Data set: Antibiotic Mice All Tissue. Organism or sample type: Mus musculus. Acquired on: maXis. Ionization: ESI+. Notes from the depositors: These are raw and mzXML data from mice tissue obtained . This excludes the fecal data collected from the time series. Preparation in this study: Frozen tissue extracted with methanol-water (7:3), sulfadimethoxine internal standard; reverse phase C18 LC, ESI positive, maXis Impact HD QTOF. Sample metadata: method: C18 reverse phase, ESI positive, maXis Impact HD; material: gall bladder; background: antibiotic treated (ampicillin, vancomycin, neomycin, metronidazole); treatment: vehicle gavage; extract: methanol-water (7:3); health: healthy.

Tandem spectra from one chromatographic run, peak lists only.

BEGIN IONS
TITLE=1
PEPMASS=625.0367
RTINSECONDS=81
393.9718 5
413.9761 3
475.9919 5
477.9846 7
540.0073 15
541.0085 4
558.0104 7
622.0283 100
623.0302 28
END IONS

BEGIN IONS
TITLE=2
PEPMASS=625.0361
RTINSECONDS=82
393.9720 3
475.9954 3
477.9897 6
540.0046 14
558.0150 5
622.0284 100
623.0320 23
END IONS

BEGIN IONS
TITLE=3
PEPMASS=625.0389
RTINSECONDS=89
393.9677 4
475.9942 4
477.9888 7
540.0052 13
558.0142 5
622.0279 100
623.0321 26
END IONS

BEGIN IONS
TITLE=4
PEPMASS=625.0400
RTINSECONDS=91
393.9719 3
455.9829 3
477.9907 6
540.0055 16
541.0035 3
558.0164 4
622.0284 100
623.0310 24
END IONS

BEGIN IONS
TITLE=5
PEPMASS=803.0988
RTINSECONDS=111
204.0696 4
403.0502 4
512.1335 4
621.8316 4
621.8984 5
621.9611 11
622.0272 100
623.0300 18
624.0386 5
END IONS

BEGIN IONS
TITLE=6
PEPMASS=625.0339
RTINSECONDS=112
413.9763 3
455.9846 3
475.9949 3
477.9858 5
540.0047 15
558.0182 4
622.0283 100
623.0322 26
END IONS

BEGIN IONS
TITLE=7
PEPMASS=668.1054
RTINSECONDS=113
136.0612 29
310.0757 5
421.0579 7
621.9740 19
622.0311 100
623.0220 10
624.0361 6
END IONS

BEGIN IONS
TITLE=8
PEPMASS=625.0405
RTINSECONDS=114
393.9734 3
475.9921 3
477.9889 6
540.0048 13
558.0125 4
622.0275 100
623.0306 25
END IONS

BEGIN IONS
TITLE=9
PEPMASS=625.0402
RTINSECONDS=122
477.9902 5
540.0063 11
541.0119 3
558.0181 6
622.0292 100
623.0320 27
END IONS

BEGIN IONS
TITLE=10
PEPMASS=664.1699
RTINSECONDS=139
130.0888 4
149.0743 5
175.0514 7
177.0340 11
182.0816 5
183.0358 7
184.1055 12
209.0068 15
231.0414 10
254.0661 13
256.1042 4
259.1093 9
261.1287 7
263.1271 6
265.0356 4
288.0646 5
293.1016 31
294.1008 5
325.0962 6
335.0875 9
357.0960 6
437.1508 100
438.1552 15
439.1414 6
454.1505 4
491.1514 6
503.1589 11
535.1332 8
566.1946 69
567.1582 6
567.1999 17
568.1910 15
589.1385 5
622.0289 39
623.0248 5
664.1711 14
END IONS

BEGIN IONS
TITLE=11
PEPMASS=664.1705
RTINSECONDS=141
149.0719 3
155.0822 4
159.0564 8
173.0349 4
175.0534 5
177.0323 11
184.0951 6
191.0235 3
231.0467 5
254.0629 5
259.1125 7
261.1243 5
293.0991 29
294.1004 7
335.0854 7
357.0894 9
359.1020 6
361.1082 4
437.0964 3
437.1536 100
438.1566 18
439.1572 9
440.1470 3
491.1749 8
492.1756 3
503.1645 8
535.1326 10
548.1788 5
566.1928 66
567.1931 18
568.2012 8
589.1456 6
622.0272 12
664.1693 23
END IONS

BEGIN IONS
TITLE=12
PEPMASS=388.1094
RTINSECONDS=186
84.0425 42
85.0354 12
127.0409 22
130.0499 100
131.0482 22
140.0171 25
142.0284 25
142.0515 18
164.0749 11
170.0271 18
176.0740 16
177.0325 73
179.0453 28
186.0225 11
192.0629 12
199.0703 21
208.0621 45
209.0030 10
211.0237 12
226.0745 15
231.0434 89
232.0483 16
235.0210 54
238.0700 34
243.0440 49
244.0494 12
245.0557 14
256.0841 10
257.0760 42
265.0247 10
285.0528 13
288.0634 12
291.0587 13
308.0918 13
355.0816 20
386.0948 18
END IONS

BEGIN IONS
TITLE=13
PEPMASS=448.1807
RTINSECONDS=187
123.0454 25
137.0587 6
146.0236 5
149.0991 20
152.0537 7
161.0601 8
173.0945 38
175.0754 45
177.0925 57
178.0956 13
191.1023 14
192.1098 6
195.0945 8
198.0605 5
201.0900 100
202.0965 23
209.0623 5
219.0999 70
220.1036 7
237.1169 10
240.0715 5
243.1121 7
244.0953 6
255.1254 7
265.1382 6
273.1180 5
287.1286 5
320.1121 6
END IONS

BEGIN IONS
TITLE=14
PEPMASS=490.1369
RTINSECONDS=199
105.0674 11
107.0878 8
133.0656 47
140.0827 6
151.0732 12
161.0591 100
162.0626 19
168.0655 8
169.1366 5
180.0935 7
193.0844 41
205.1202 7
213.1264 6
231.0512 6
266.0898 6
271.1037 6
277.1057 8
313.1414 11
END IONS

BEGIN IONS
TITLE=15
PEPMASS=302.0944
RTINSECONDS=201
81.0703 5
84.0446 10
116.0147 8
130.0518 12
135.0267 18
142.0340 16
144.0101 10
162.0198 13
164.0313 12
164.0564 100
165.0602 11
179.0505 12
199.0627 7
226.0850 6
228.0951 6
233.0507 8
267.1740 5
END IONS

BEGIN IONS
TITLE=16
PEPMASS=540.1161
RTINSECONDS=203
94.9834 6
119.0507 6
121.0604 25
126.0550 6
131.0553 6
137.8358 6
138.0460 7
146.0596 5
147.0441 100
148.0467 14
150.0461 6
169.0657 6
183.1123 9
187.1107 6
194.9331 7
207.1417 5
224.1304 6
226.9971 53
227.1431 5
227.9557 6
228.0004 10
233.0680 5
274.1433 5
284.0244 6
284.1287 35
311.2087 6
348.0853 6
364.0848 53
365.0896 9
END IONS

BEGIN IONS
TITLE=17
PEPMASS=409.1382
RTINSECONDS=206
84.0430 7
88.0189 33
90.0176 9
108.0827 4
114.0556 4
129.0639 10
130.0746 5
132.0784 4
134.0261 100
135.0272 16
140.1176 4
142.0379 4
145.0593 5
147.1140 4
148.0051 5
153.0671 6
155.0854 5
158.0623 4
160.0436 4
160.1225 5
161.9980 6
162.0214 11
163.0166 4
170.0196 8
179.0491 20
181.0600 11
188.0329 7
199.0674 32
208.0153 4
223.0719 5
233.0565 4
234.0867 5
288.0922 4
289.0882 9
334.1099 4
344.1299 4
END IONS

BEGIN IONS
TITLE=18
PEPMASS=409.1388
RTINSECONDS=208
84.0422 5
88.0197 27
129.0665 15
130.0476 9
134.0261 100
135.0250 4
136.0226 4
136.0382 5
145.0586 4
153.0664 9
155.0834 4
160.0420 6
179.0470 7
181.0614 9
187.0474 4
188.0414 5
199.0708 21
200.0739 3
217.0612 6
233.0591 11
280.0898 4
289.0856 6
334.1062 5
END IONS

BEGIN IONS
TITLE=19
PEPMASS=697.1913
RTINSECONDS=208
81.0791 4
145.0279 5
177.0533 100
178.0620 17
179.0551 4
181.0629 5
190.0546 4
265.1529 10
280.0895 12
345.1131 13
346.1168 4
371.0877 4
372.1953 4
409.0817 3
441.1930 15
442.2031 11
521.1026 4
521.1488 8
564.9139 3
END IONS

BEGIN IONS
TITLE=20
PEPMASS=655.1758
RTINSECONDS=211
130.0523 3
145.0274 5
177.0545 100
178.0586 14
208.9998 4
231.0418 21
232.0418 3
235.0203 6
262.0340 5
265.1540 17
291.1390 6
308.0889 6
353.0850 4
355.0728 70
356.0716 10
357.0692 7
409.0849 16
421.0830 5
441.1967 50
442.1980 13
443.2012 4
467.1732 4
484.1181 48
485.1163 10
486.1171 11
538.1262 15
595.1518 7
613.1582 68
614.1608 18
615.1678 14
616.1483 3
617.2330 78
618.2352 23
619.2394 5
END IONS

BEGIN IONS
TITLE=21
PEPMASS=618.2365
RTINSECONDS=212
145.0278 12
177.0538 100
178.0584 13
231.0425 6
233.0399 5
265.1559 7
331.9520 4
393.9656 4
415.9698 5
441.1864 4
455.9893 5
475.9922 5
477.9893 10
540.0036 22
558.0156 7
END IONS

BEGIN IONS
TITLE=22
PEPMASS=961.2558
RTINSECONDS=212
355.0702 5
484.1209 25
485.1223 4
538.1226 3
556.1439 4
595.1096 4
613.1564 100
614.1593 32
615.1709 16
617.1610 3
END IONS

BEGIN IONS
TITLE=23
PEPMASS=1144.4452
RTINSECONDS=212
355.0781 4
484.1154 9
613.1581 100
614.1640 23
615.1623 13
1144.4391 4
END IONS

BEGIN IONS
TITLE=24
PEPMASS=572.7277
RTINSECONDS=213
126.0213 40
130.0504 41
177.0318 20
179.0497 10
199.0684 7
208.0658 7
211.0215 15
225.1647 6
231.0430 35
235.0190 11
265.0289 6
288.0617 8
307.0888 10
308.0944 9
317.2248 8
335.2315 27
336.2419 7
353.2500 28
355.0763 100
356.0756 22
357.0763 20
363.2283 8
371.2556 9
372.2623 8
409.0865 27
448.2480 8
460.2518 26
461.2596 8
478.2622 27
479.2598 12
484.1211 49
485.1089 8
496.2713 17
497.2707 11
538.1258 26
539.1247 6
END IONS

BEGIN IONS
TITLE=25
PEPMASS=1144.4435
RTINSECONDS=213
484.1130 9
613.1599 100
614.1632 26
615.1539 10
616.1586 5
END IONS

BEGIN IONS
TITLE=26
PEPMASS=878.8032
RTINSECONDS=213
355.0723 3
484.1159 20
613.0712 6
613.1631 100
614.1655 26
615.1675 15
616.1608 8
END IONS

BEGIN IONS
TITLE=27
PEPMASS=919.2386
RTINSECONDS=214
355.0771 11
484.1229 14
485.1316 7
613.0918 6
613.1625 100
614.1628 28
615.1577 17
616.1611 7
END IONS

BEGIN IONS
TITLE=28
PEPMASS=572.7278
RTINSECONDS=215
126.0209 17
130.0495 8
177.0337 22
208.0637 32
209.0075 8
211.0184 7
211.1487 9
231.0424 40
235.0206 11
253.1592 7
265.0329 6
308.0886 6
335.2384 80
336.2376 25
353.2469 15
355.0729 100
356.0751 17
357.0703 16
409.0822 24
410.0827 8
460.2523 94
461.2556 25
462.2532 11
466.1082 5
478.2616 46
479.2655 13
484.1153 74
485.1215 15
486.1173 13
496.2711 22
497.2723 7
514.2838 19
515.2935 5
532.3022 7
538.1273 16
540.1314 7
END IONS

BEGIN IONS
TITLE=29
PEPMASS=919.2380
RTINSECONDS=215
355.0746 3
484.1207 11
484.1668 4
485.1174 5
613.1592 100
614.0511 4
614.1586 30
615.1571 18
END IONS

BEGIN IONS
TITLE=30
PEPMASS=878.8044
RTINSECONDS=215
355.0741 5
484.1180 17
485.1198 4
613.0621 4
613.1586 100
614.1651 31
615.1559 19
616.1709 4
END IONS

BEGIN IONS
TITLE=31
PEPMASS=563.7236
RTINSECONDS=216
126.0071 10
126.0229 19
130.0507 18
177.0361 41
208.0629 27
209.0005 10
231.0189 10
231.0475 45
235.0248 14
237.1564 7
241.2042 9
247.0996 8
257.0778 16
265.0302 10
295.1879 8
307.0730 9
335.2492 12
337.2541 48
338.2592 7
351.2364 12
355.0740 100
357.0719 14
409.0855 27
450.2612 17
460.2442 15
462.2692 87
463.2718 23
464.2805 8
466.1224 9
478.2656 13
480.2836 32
481.2826 8
484.1135 51
485.1135 16
486.1246 7
538.1313 31
END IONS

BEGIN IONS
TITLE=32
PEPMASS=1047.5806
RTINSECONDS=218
126.0238 5
335.2343 5
458.2251 5
460.2594 18
461.2536 6
462.2272 4
462.2697 20
463.2648 8
476.2470 18
478.2602 53
479.2709 17
480.2773 100
481.2822 37
482.2820 13
483.2582 4
494.2514 16
496.1929 4
496.2739 76
497.2748 30
498.2889 15
499.2907 4
512.2667 21
513.2759 6
514.2826 62
515.2863 18
516.2952 15
530.2819 17
531.2758 9
532.2968 40
533.3006 5
556.1518 12
557.1385 4
1029.5830 5
1031.5919 9
1033.5781 6
1047.5753 5
END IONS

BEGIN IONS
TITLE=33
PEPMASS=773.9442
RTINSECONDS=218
462.2665 22
463.2702 6
480.2771 100
481.2806 30
482.2793 8
498.2880 23
499.2907 7
516.2985 12
517.3021 3
END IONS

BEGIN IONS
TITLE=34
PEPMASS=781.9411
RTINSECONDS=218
126.0213 4
335.2366 6
337.2538 3
460.2595 14
462.1933 4
462.2654 12
463.2823 5
476.2379 5
478.2626 22
479.2713 8
480.2774 100
481.2797 23
482.2664 6
494.2602 13
495.2737 4
496.2685 34
497.2243 4
497.2654 5
498.2858 34
499.2915 9
500.2867 4
512.2657 6
513.2684 3
514.2843 9
515.2823 5
516.2981 16
517.2997 3
530.2881 4
532.2941 15
533.2890 6
534.2902 4
END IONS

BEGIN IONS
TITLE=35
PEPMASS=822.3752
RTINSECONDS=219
126.0240 6
300.1262 7
337.2464 7
355.0756 7
462.2711 22
479.9622 6
480.2747 100
481.2848 31
482.2936 5
484.1091 9
486.1132 5
498.2931 9
499.2858 8
608.1749 6
613.1600 81
614.1622 27
615.1661 13
616.1571 5
END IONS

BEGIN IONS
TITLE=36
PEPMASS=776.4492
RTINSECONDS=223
126.0219 5
462.2664 21
463.2702 7
480.2769 100
481.2805 31
482.2789 9
498.2874 23
499.2912 7
516.2975 8
END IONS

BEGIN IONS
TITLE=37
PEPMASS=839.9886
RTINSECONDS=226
115.0910 5
116.0717 29
133.0959 100
134.0975 15
276.1102 4
355.2530 5
458.1906 4
462.2633 15
480.2758 58
481.2784 13
498.2903 22
516.2949 21
648.3860 44
649.4083 8
650.3812 7
END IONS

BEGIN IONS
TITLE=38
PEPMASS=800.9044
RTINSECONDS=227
126.0194 3
337.2509 4
355.2596 4
462.2688 22
463.2678 10
480.2106 3
480.2759 100
481.2797 22
482.2748 11
483.2796 3
498.2822 11
499.2917 4
516.1829 9
534.1968 3
END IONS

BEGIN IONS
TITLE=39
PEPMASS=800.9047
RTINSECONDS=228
126.0219 14
149.0938 3
337.2526 3
355.2714 4
462.1906 4
462.2733 23
463.2708 10
464.2654 6
480.2776 100
481.2848 28
482.2863 7
498.2876 9
499.2818 7
516.1853 19
516.2984 4
517.1821 5
534.1940 13
659.0653 3
791.8900 3
END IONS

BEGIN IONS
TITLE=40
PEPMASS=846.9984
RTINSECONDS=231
130.0801 4
147.0724 3
147.1123 100
148.1161 5
462.2530 7
463.2697 5
480.1960 4
480.2752 61
481.2310 3
481.2820 17
482.2817 22
498.2886 23
499.2899 9
500.2868 3
516.2950 13
662.3329 7
662.4023 34
663.4053 19
664.4155 6
END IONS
